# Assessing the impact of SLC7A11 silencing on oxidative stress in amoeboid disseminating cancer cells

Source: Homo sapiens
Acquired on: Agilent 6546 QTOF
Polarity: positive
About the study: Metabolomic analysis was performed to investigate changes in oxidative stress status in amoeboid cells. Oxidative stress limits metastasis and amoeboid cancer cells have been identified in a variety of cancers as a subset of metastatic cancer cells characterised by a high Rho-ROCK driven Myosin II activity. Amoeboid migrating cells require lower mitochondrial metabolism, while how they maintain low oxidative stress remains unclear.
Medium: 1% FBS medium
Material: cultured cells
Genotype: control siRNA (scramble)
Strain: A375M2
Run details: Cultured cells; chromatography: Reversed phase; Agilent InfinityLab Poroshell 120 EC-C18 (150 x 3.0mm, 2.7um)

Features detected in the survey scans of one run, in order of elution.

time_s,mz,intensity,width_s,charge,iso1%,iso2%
250,472.790,4.3e3,21,-,-,-
250,742.806,4.3e3,82,-,-,-
250,764.797,3.6e3,13,-,-,-
250,567.927,3.4e3,17,-,-,-
250,160.964,3.0e3,23,-,-,-
251,266.927,5.4e3,69,-,-,-
251,462.842,3.6e3,36,-,-,-
251,529.982,3.3e3,39,-,-,-
251,550.881,3.1e3,32,-,-,-
251,906.629,3.0e3,75,-,-,-
251,940.746,3.0e3,63,-,-,-
251,218.949,2.9e3,155,-,-,-
251,198.911,2.9e3,7,-,-,-
251,380.871,2.8e3,8,-,-,-
252,236.909,6.5e3,19,-,-,-
252,392.883,4.6e3,87,-,-,-
252,512.778,3.2e3,62,-,-,-
252,416.839,3.1e3,13,-,-,-
252,274.894,3.0e3,53,-,-,-
252,432.816,3.0e3,9,-,-,-
252,1016.648,2.6e3,62,-,-,-
253,376.903,6.6e3,15,-,-,-
253,198.962,5.9e3,28,-,-,-
253,244.945,4.0e3,40,-,-,-
253,314.842,3.5e3,48,-,-,-
253,612.788,3.2e3,20,-,-,-
253,365.104,3.1e3,12,-,-,-
253,612.795,3.0e3,31,-,-,-
253,1000.674,3.0e3,107,-,-,-
253,721.913,2.6e3,21,-,-,-
254,178.897,4.5e3,17,-,-,-
254,413.864,2.6e3,42,-,-,-
255,802.745,4.3e3,8,-,-,-
255,310.890,3.0e3,57,-,-,-
255,430.850,2.6e3,65,-,-,-
256,824.719,6.1e3,35,-,-,-
256,545.947,5.8e3,18,-,-,-
256,508.000,4.9e3,22,-,-,-
256,390.923,2.7e3,68,-,-,-
256,518.799,2.7e3,19,-,-,-
256,810.731,2.6e3,41,-,-,-
257,478.809,4.9e3,31,-,-,-
257,654.776,4.4e3,19,-,-,-
257,388.840,3.1e3,46,-,-,-
257,692.719,2.8e3,58,-,-,-
257,524.809,2.5e3,14,-,-,-
258,271.916,6.2e3,228,-,-,-
258,375.904,5.1e3,86,-,-,-
258,392.886,3.9e3,41,-,-,-
258,466.773,3.5e3,25,-,-,-
258,376.912,3.3e3,15,-,-,-
258,146.972,2.7e3,30,-,-,-
259,420.855,6.1e3,176,-,-,-
259,572.863,4.0e3,7,-,-,-
259,590.813,4.0e3,28,-,-,-
259,642.752,3.4e3,33,-,-,-
259,572.847,3.0e3,7,-,-,-
260,200.900,5.4e3,119,-,-,-
260,654.762,4.2e3,10,-,-,-
260,334.864,3.7e3,47,-,-,-
260,788.754,2.5e3,27,-,-,-
261,462.841,3.9e3,51,-,-,-
261,960.966,3.9e3,28,1,47,-
261,354.859,3.2e3,16,-,-,-
261,856.649,2.5e3,54,-,-,-
262,808.747,4.1e3,27,-,-,-
262,862.663,3.3e3,73,-,-,-
262,216.913,2.7e3,24,-,-,-
263,846.698,4.4e3,110,-,-,-
263,282.904,4.2e3,69,-,-,-
263,962.728,2.8e3,74,-,-,-
264,414.851,6.3e3,15,-,-,-
264,552.855,5.8e3,154,-,-,-
264,402.857,4.4e3,9,-,-,-
264,616.824,3.5e3,52,-,-,-
264,1038.617,2.7e3,32,-,-,-
264,160.180,2.6e3,31,-,-,-
264,509.814,2.6e3,24,-,-,-
264,596.806,2.6e3,48,-,-,-
264,178.974,2.5e3,76,-,-,-
265,574.825,2.6e3,19,-,-,-
266,313.884,5.5e3,52,-,-,-
266,510.826,5.1e3,113,-,-,-
266,402.862,3.4e3,39,-,-,-
266,922.997,3.2e3,9,-,-,-
266,628.751,3.1e3,26,-,-,-
266,502.816,2.6e3,15,-,-,-
267,236.148,3.2e3,13,-,-,-
267,846.714,2.7e3,18,-,-,-
267,612.775,2.5e3,8,-,-,-
268,840.680,4.2e3,56,-,-,-
268,180.939,3.6e3,114,-,-,-
268,472.796,3.4e3,4,-,-,-
268,518.784,3.0e3,10,-,-,-
268,1060.605,2.5e3,64,-,-,-
269,943.987,4.8e3,69,-,-,-
269,380.868,4.2e3,110,-,-,-
269,574.836,3.8e3,54,-,-,-
269,676.746,3.8e3,36,-,-,-
269,890.654,3.7e3,18,-,-,-
269,241.878,3.1e3,12,-,-,-
269,959.989,3.1e3,16,-,-,-
269,1044.638,2.7e3,52,-,-,-
269,620.769,2.5e3,19,-,-,-
270,409.853,3.5e3,52,-,-,-
270,496.802,3.3e3,47,-,-,-
270,302.902,2.8e3,23,-,-,-
271,220.922,3.0e3,18,-,-,-
272,978.698,3.2e3,34,-,-,-
273,288.909,3.3e3,32,-,-,-
273,414.856,3.1e3,7,-,-,-
273,416.847,2.8e3,12,-,-,-
273,1066.620,2.5e3,78,-,-,-
273,670.748,2.5e3,5,-,-,-
274,432.819,3.1e3,47,-,-,-
274,788.744,2.6e3,82,-,-,-
275,321.872,5.9e3,106,-,-,-
275,956.717,2.5e3,38,-,-,-
276,224.905,5.2e3,79,-,-,-
276,550.879,2.9e3,4,-,-,-
276,616.828,2.5e3,10,-,-,-
277,594.831,3.4e3,17,-,-,-
277,222.904,3.2e3,14,-,-,-
277,246.945,2.9e3,46,-,-,-
277,540.775,2.8e3,14,-,-,-
277,664.731,2.5e3,32,-,-,-
278,846.685,3.2e3,16,-,-,-
278,338.882,2.7e3,28,-,-,-
278,497.835,2.5e3,67,-,-,-
279,462.830,2.5e3,14,-,-,-
280,574.838,3.4e3,14,-,-,-
280,648.769,3.3e3,21,-,-,-
281,226.897,4.7e3,29,-,-,-
281,394.840,4.6e3,8,-,-,-
281,352.873,3.5e3,57,-,-,-
282,802.733,6.2e3,111,-,-,-
282,432.823,3.0e3,22,-,-,-
283,127.072,5.3e3,20,-,-,-
283,255.094,4.5e3,7,-,-,-
283,271.212,3.8e3,4,-,-,-
283,166.047,3.7e3,11,-,-,-
283,119.035,3.4e3,19,-,-,-
283,236.886,3.2e3,82,-,-,-
283,121.039,3.1e3,15,-,-,-
283,626.791,2.6e3,16,-,-,-
283,634.766,2.5e3,100,-,-,-
284,330.929,6.2e3,4,-,-,-
284,228.083,5.6e3,5,-,-,-
284,110.975,4.9e3,4,-,-,-
284,183.073,4.5e3,4,-,-,-
284,197.090,4.2e3,4,-,-,-
284,110.059,4.0e3,6,-,-,-
284,802.718,3.9e3,8,-,-,-
284,296.120,3.1e3,6,-,-,-
284,299.121,3.1e3,4,-,-,-
284,227.099,3.1e3,4,-,-,-
284,239.100,2.8e3,4,-,-,-
284,258.094,2.8e3,4,-,-,-
284,550.881,2.7e3,9,-,-,-
284,313.136,2.6e3,7,-,-,-
284,241.078,2.6e3,4,-,-,-
284,114.055,2.5e3,6,-,-,-
285,242.099,3.7e3,5,-,-,-
285,122.081,2.9e3,36,-,-,-
287,182.927,5.6e3,64,-,-,-
287,510.828,5.5e3,7,-,-,-
287,216.913,4.3e3,31,-,-,-
287,632.805,3.2e3,16,-,-,-
288,802.742,4.2e3,9,-,-,-
288,670.748,3.5e3,10,-,-,-
288,676.759,3.2e3,10,-,-,-
290,333.852,3.4e3,42,-,-,-
291,340.845,5.0e3,22,-,-,-
291,332.886,3.2e3,28,-,-,-
291,298.882,3.0e3,25,-,-,-
291,202.933,2.8e3,72,-,-,-
292,414.850,5.8e3,12,-,-,-
292,840.696,2.8e3,29,-,-,-
292,984.703,2.6e3,69,-,-,-
293,846.691,4.7e3,16,-,-,-
293,126.127,3.3e3,17,-,-,-
293,254.844,3.0e3,18,-,-,-
293,130.949,2.5e3,34,-,-,-
294,100.963,6.2e3,43,-,-,-
294,818.690,3.8e3,9,-,-,-
294,512.784,2.7e3,11,-,-,-
295,664.719,3.9e3,150,-,-,-
295,240.921,2.6e3,40,-,-,-
295,358.884,2.5e3,33,-,-,-
295,456.841,2.5e3,25,-,-,-
297,654.771,5.4e3,12,-,-,-
297,313.884,3.9e3,42,-,-,-
297,416.829,3.3e3,14,-,-,-
298,314.878,6.5e3,21,-,-,-
298,198.911,3.7e3,65,-,-,-
298,396.829,3.6e3,70,-,-,-
298,978.689,3.1e3,64,-,-,-
298,413.840,2.9e3,9,-,-,-
298,198.903,2.6e3,22,-,-,-
298,862.647,2.5e3,22,-,-,-
299,236.910,6.0e3,15,-,-,-
299,670.731,4.8e3,24,-,-,-
299,1066.611,2.7e3,13,-,-,-
299,840.666,2.6e3,7,-,-,-
299,1016.638,2.5e3,69,-,-,-
300,616.818,4.0e3,59,-,-,-
300,392.883,3.6e3,27,-,-,-
300,302.901,3.5e3,11,-,-,-
300,314.842,3.1e3,44,-,-,-
300,628.749,3.0e3,9,-,-,-
301,216.921,4.5e3,65,-,-,-
301,612.787,4.0e3,34,-,-,-
301,830.729,3.6e3,108,-,-,-
301,824.696,3.5e3,11,-,-,-
301,414.857,3.2e3,13,-,-,-
301,572.840,2.8e3,22,-,-,-
301,890.664,2.8e3,63,-,-,-
302,808.749,3.8e3,61,-,-,-
302,566.861,3.8e3,8,-,-,-
302,574.826,3.0e3,5,-,-,-
302,122.054,2.8e3,89,-,-,-
302,159.963,2.6e3,60,-,-,-
303,155.081,4.7e3,9,-,-,-
303,1022.666,2.5e3,28,-,-,-
304,550.877,3.8e3,20,-,-,-
304,472.800,3.3e3,18,-,-,-
304,217.913,3.2e3,18,-,-,-
304,304.873,3.2e3,25,-,-,-
304,352.875,3.1e3,20,-,-,-
304,120.953,3.0e3,18,-,-,-
304,846.708,2.9e3,9,-,-,-
304,123.945,2.6e3,11,-,-,-
305,824.713,5.1e3,49,-,-,-
305,316.856,2.8e3,6,-,-,-
306,146.972,3.0e3,49,-,-,-
306,274.895,2.6e3,56,-,-,-
307,923.008,5.2e3,69,-,-,-
307,466.773,3.3e3,14,-,-,-
307,780.767,3.0e3,10,-,-,-
307,334.863,3.0e3,73,-,-,-
307,638.802,2.5e3,75,-,-,-
308,432.822,4.3e3,15,-,-,-
308,748.818,2.7e3,68,-,-,-
308,390.922,2.7e3,40,-,-,-
308,372.884,2.6e3,29,-,-,-
308,922.990,2.6e3,10,-,-,-
309,430.834,2.6e3,35,-,-,-
310,590.807,4.9e3,20,-,-,-
310,397.883,2.9e3,12,-,-,-
310,316.852,2.7e3,42,-,-,-
310,742.814,2.5e3,8,-,-,-
311,830.742,3.3e3,13,-,-,-
311,288.909,3.1e3,42,-,-,-
311,638.803,3.0e3,24,-,-,-
311,808.766,2.6e3,9,-,-,-
311,967.060,2.6e3,41,-,-,-
312,786.766,5.2e3,127,-,-,-
312,436.821,3.5e3,98,-,-,-
312,874.701,3.3e3,10,-,-,-
312,298.881,2.9e3,30,-,-,-
312,770.795,2.5e3,57,-,-,-
312,1038.625,2.5e3,65,-,-,-
313,960.964,3.2e3,39,-,-,-
313,356.895,3.1e3,10,-,-,-
313,770.802,2.7e3,87,-,-,-
314,414.850,4.6e3,13,-,-,-
314,780.760,4.2e3,7,-,-,-
314,830.731,4.0e3,98,-,-,-
314,612.797,2.8e3,48,-,-,-
315,612.783,4.9e3,57,-,-,-
315,890.669,3.1e3,29,-,-,-
316,642.738,6.3e3,122,-,-,-
316,808.755,3.9e3,52,-,-,-
316,220.944,3.8e3,25,-,-,-
316,830.719,2.6e3,6,-,-,-
316,596.820,2.6e3,43,-,-,-
317,654.768,6.0e3,214,-,-,-
317,550.881,3.8e3,13,-,-,-
318,868.676,4.1e3,102,-,-,-
318,742.813,3.7e3,9,-,-,-
318,332.886,3.1e3,26,-,-,-
318,766.768,3.0e3,96,-,-,-
318,358.882,3.0e3,58,-,-,-
318,962.728,2.7e3,34,-,-,-
319,840.671,3.7e3,5,-,-,-
319,391.884,3.6e3,135,-,-,-
319,628.751,2.9e3,28,-,-,-
319,862.663,2.8e3,40,-,-,-
319,162.919,2.7e3,78,-,-,-
319,1060.597,2.7e3,15,-,-,-
319,588.844,2.6e3,9,-,-,-
319,984.711,2.5e3,82,-,-,-
320,764.785,5.9e3,77,-,-,-
320,1022.653,2.7e3,58,-,-,-
320,1038.624,2.6e3,35,-,-,-
321,943.992,3.9e3,17,-,-,-
321,922.036,3.7e3,11,-,-,-
321,852.709,3.6e3,41,-,-,-
321,846.706,3.3e3,7,-,-,-
321,205.913,3.2e3,25,-,-,-
321,890.655,3.2e3,42,-,-,-
322,207.923,4.3e3,61,-,-,-
322,574.834,4.1e3,40,-,-,-
322,354.862,3.6e3,10,-,-,-
323,676.744,3.8e3,21,-,-,-
323,401.865,2.8e3,53,-,-,-
323,300.165,2.5e3,33,-,-,-
324,572.862,6.6e3,43,-,-,-
324,802.749,3.9e3,13,-,-,-
324,398.885,3.2e3,14,-,-,-
324,177.974,2.9e3,75,-,-,-
324,956.711,2.7e3,42,-,-,-
324,454.868,2.6e3,25,-,-,-
324,792.778,2.5e3,16,-,-,-
324,962.729,2.5e3,52,-,-,-
325,198.918,4.2e3,85,-,-,-
325,604.808,3.7e3,13,-,-,-
325,247.892,2.9e3,26,-,-,-
325,962.736,2.6e3,7,-,-,-
325,177.904,2.6e3,52,-,-,-
326,852.719,3.0e3,38,-,-,-
326,338.883,2.5e3,7,-,-,-
327,654.772,4.9e3,14,-,-,-
327,516.808,3.4e3,36,-,-,-
327,959.987,3.2e3,12,-,-,-
327,994.663,2.6e3,43,-,-,-
328,340.846,4.5e3,31,-,-,-
328,960.965,3.4e3,25,-,-,-
329,923.024,2.7e3,17,-,-,-
329,508.820,2.7e3,7,-,-,-
330,376.903,5.9e3,17,-,-,-
330,780.753,5.9e3,113,-,-,-
330,572.856,4.8e3,186,-,-,-
330,572.845,3.8e3,10,-,-,-
330,868.669,3.7e3,26,-,-,-
330,967.065,2.7e3,27,-,-,-
330,654.784,2.7e3,8,-,-,-
331,802.732,6.6e3,71,-,-,-
331,824.715,5.2e3,51,-,-,-
331,764.795,4.5e3,14,-,-,-
331,788.749,2.8e3,25,-,-,-
331,121.058,2.8e3,114,-,-,-
332,742.811,3.3e3,10,-,-,-
332,388.840,3.2e3,69,-,-,-
332,421.835,3.1e3,23,-,-,-
332,1022.659,2.6e3,118,-,-,-
333,874.690,3.1e3,36,-,-,-
333,940.748,2.9e3,88,-,-,-
334,220.922,4.3e3,130,-,-,-
334,185.892,4.2e3,25,-,-,-
334,628.752,3.0e3,31,-,-,-
334,978.706,2.5e3,36,-,-,-
335,780.757,6.0e3,14,-,-,-
335,338.882,3.0e3,17,-,-,-
335,1000.675,2.9e3,32,-,-,-
335,405.847,2.9e3,55,-,-,-
335,638.811,2.5e3,41,-,-,-
336,808.744,4.2e3,44,-,-,-
336,840.690,3.3e3,19,-,-,-
336,352.874,3.3e3,14,-,-,-
336,241.963,2.9e3,12,-,-,-
336,198.911,2.9e3,80,-,-,-
337,846.708,4.1e3,27,-,-,-
337,846.694,3.9e3,54,-,-,-
337,616.821,3.6e3,76,-,-,-
337,430.831,3.2e3,23,-,-,-
337,786.777,3.1e3,5,-,-,-
337,956.721,2.7e3,55,-,-,-
338,252.872,4.3e3,43,-,-,-
338,978.694,3.4e3,65,-,-,-
338,830.738,3.4e3,24,-,-,-
338,512.782,2.9e3,36,-,-,-
338,496.803,2.7e3,40,-,-,-
338,692.712,2.6e3,44,-,-,-
339,213.898,2.6e3,38,-,-,-
339,574.825,2.6e3,14,-,-,-
340,224.907,3.9e3,8,-,-,-
340,421.832,3.0e3,12,-,-,-
341,670.735,5.0e3,68,-,-,-
341,472.796,3.8e3,37,-,-,-
341,246.944,2.7e3,23,-,-,-
342,298.882,3.0e3,20,-,-,-
342,160.180,2.8e3,24,-,-,-
342,574.844,2.6e3,10,-,-,-
342,414.869,2.6e3,32,-,-,-
343,241.965,3.7e3,35,-,-,-
343,594.831,3.5e3,14,-,-,-
343,420.842,3.2e3,7,-,-,-
344,676.748,3.9e3,37,-,-,-
344,462.842,3.9e3,115,-,-,-
344,436.819,3.0e3,23,-,-,-
345,944.001,3.5e3,11,-,-,-
346,478.808,4.5e3,94,-,-,-
347,818.701,4.0e3,90,-,-,-
347,574.833,3.4e3,72,-,-,-
347,275.887,3.2e3,14,-,-,-
347,356.885,3.0e3,10,-,-,-
348,274.885,3.1e3,6,-,-,-
348,912.644,2.5e3,11,-,-,-
349,642.733,5.4e3,8,-,-,-
